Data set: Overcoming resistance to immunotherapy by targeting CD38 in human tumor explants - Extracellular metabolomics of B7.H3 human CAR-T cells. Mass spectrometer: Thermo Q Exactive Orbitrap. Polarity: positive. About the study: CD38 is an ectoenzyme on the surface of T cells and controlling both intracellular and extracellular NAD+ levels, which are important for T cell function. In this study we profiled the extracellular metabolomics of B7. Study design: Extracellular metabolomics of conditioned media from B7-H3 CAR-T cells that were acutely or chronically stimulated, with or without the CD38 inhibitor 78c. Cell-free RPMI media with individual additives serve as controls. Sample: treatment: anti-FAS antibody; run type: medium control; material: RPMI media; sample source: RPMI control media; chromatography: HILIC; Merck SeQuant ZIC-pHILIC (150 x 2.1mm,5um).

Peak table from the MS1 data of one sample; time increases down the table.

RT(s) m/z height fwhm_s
479 265.128 4.3e5 16
479 657.128 3.2e5 10
479 683.125 3.1e5 13
479 169.097 3.1e5 21
480 204.087 3.1e6 17
480 579.152 2.6e6 10
480 406.080 1.8e6 13
480 578.155 1.3e6 10
480 358.124 5.4e5 18
480 297.078 4.7e5 14
480 97.029 4.1e5 21
480 759.214 3.8e5 6
480 379.121 3.5e5 9
480 412.088 3.1e5 15
481 85.028 1.4e6 16
481 368.136 1.1e6 10
481 156.102 1.1e6 15
481 469.080 8.7e5 13
481 244.079 8.7e5 15
481 595.126 7.1e5 11
481 157.097 6.6e5 17
481 489.124 6.1e5 16
481 573.053 5.6e5 16
481 219.027 4.9e5 11
481 488.178 4.5e5 11
481 601.134 4.4e5 7
481 402.082 4.3e5 20
481 314.135 3.6e5 17
481 429.058 3.4e5 14
481 99.044 3.3e5 11
481 226.180 3.1e5 58
483 112.076 3.4e6 16
483 147.022 2.5e6 17
483 106.086 2.4e6 17
483 145.050 2.0e6 16
483 302.071 1.5e6 20
483 495.076 1.4e6 17
483 127.039 1.4e6 17
483 243.098 1.3e6 13
483 129.102 1.3e6 14
